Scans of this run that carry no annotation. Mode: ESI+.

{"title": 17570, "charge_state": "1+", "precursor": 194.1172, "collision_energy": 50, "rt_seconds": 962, "productMz": [58.0520,58.0652,107.0494,135.0440,194.1181], "y": [83,336,314,999,517]}

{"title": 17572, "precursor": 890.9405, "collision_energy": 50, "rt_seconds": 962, "productMz": [654.3640,730.2155,764.4139,767.4489], "y": [680,565,645,999]}

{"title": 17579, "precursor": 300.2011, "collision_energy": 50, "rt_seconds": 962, "productMz": [51.5593,53.3938,56.9738,77.0189,88.5728,155.7606,168.6297,190.4486,228.4106,228.4358,272.6618,288.6953], "y": [833,934,798,854,789,860,999,858,901,849,721,832]}

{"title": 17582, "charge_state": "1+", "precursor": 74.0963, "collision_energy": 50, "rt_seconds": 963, "productMz": [46.0650,74.0964], "y": [104,999]}

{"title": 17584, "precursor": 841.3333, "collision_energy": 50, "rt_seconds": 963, "productMz": [841.4440,1060.5110,1138.1088,2948.8630,3834.1177], "y": [781,790,796,796,999]}

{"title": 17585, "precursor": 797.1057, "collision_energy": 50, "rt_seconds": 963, "productMz": [797.3192,876.6831,967.8588,1808.8245,2156.3413,4514.5767], "y": [999,490,564,559,579,609]}

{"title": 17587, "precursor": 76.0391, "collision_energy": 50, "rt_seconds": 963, "productMz": [40.0963,41.6175,42.6909,45.6535,46.9850,47.7296,50.3433,50.3544,53.3500,56.6059,60.6836,65.9453,71.3459,76.0393], "y": [684,677,644,688,621,656,757,651,609,608,650,634,655,999]}

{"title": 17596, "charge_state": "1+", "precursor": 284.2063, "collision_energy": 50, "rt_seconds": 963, "productMz": [75.2674,84.1547,92.4546,105.7060,151.3326,172.7197,179.5692,228.4209], "y": [817,842,688,827,685,717,758,999]}

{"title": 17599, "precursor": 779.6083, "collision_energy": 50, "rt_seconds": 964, "productMz": [430.0776], "y": [999]}

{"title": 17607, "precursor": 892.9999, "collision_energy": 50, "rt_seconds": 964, "productMz": [570.6395,645.8676,767.4446,851.5967,889.1869], "y": [686,851,999,837,962]}

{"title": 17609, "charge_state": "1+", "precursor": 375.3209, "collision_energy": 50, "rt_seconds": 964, "productMz": [60.5104,160.4059,228.6055,245.4379], "y": [882,908,954,999]}

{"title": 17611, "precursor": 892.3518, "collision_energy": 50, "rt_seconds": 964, "productMz": [110.0711,120.0809,129.1024,390.0483], "y": [999,291,306,70]}

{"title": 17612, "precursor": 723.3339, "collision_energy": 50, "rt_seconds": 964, "productMz": [84.0806,110.0714,113.1511,120.0812], "y": [706,999,184,355]}

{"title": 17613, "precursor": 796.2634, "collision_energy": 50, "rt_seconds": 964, "productMz": [84.0808,110.0708,423.2966,627.2502], "y": [646,999,545,594]}

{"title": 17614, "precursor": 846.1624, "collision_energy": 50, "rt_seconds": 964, "productMz": [110.0712,120.0806,129.1022,136.0758], "y": [999,230,438,242]}

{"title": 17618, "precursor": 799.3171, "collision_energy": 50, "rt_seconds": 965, "productMz": [404.9197,491.2423,519.7556,585.0078,586.5982,587.1436,611.2912,630.6741,638.3353,666.4441,684.3746,743.8502,766.0852,772.0759], "y": [902,999,922,824,945,918,941,808,875,983,820,964,928,842]}

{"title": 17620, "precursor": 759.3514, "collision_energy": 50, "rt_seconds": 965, "productMz": [759.3525,4468.5532], "y": [953,999]}

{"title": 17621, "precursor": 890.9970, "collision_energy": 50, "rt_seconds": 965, "productMz": [497.2185,654.3577,690.0057,767.4465,821.4602], "y": [811,817,871,999,780]}

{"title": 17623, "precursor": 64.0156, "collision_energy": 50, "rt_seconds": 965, "productMz": [40.7310,59.0496], "y": [999,915]}

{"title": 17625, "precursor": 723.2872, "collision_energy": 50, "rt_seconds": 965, "productMz": [922.0510,1185.3883,1672.9296,3151.2969,3202.2703], "y": [690,779,885,827,999]}

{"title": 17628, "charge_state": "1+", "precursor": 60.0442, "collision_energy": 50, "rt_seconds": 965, "productMz": [42.0336,43.0178,60.0443], "y": [23,349,999]}

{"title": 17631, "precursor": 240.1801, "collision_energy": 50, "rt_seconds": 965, "productMz": [53.1229,54.1256,56.9610,116.6906,128.4849], "y": [875,999,963,852,865]}

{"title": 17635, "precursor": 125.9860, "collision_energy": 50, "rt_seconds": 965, "productMz": [41.2275,69.1322,108.0443], "y": [474,419,999]}

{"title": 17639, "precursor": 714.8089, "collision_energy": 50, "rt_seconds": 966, "productMz": [449.2264], "y": [999]}

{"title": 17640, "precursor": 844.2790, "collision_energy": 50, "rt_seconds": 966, "productMz": [512.7952], "y": [999]}

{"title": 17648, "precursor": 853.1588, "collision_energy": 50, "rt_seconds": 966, "productMz": [110.0713,120.0806,172.8611,233.0725,493.7583], "y": [999,349,306,304,299]}

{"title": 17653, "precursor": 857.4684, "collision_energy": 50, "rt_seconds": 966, "productMz": [734.0032], "y": [999]}

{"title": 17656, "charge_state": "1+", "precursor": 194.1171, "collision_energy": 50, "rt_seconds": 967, "productMz": [58.0652,107.0492,132.0178,135.0440,194.1172], "y": [276,190,93,999,628]}

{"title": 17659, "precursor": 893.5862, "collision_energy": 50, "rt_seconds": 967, "productMz": [1062.9445,2083.2925], "y": [847,999]}

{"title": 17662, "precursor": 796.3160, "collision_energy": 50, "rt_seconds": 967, "productMz": [84.0807,86.0966,110.0715,120.0815,129.1027,536.3063], "y": [579,644,999,320,387,259]}

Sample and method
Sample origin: Homo sapiens (uninfected)
MS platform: Thermo Orbitrap Exploris 240
Run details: material: red blood cells; treatment: vehicle (DMSO); health: uninfected; time: 8 h; chromatography: HILIC; Atlantis Premier BEH Z-HILIC (100 x 2.1mm, 1.7um)
Data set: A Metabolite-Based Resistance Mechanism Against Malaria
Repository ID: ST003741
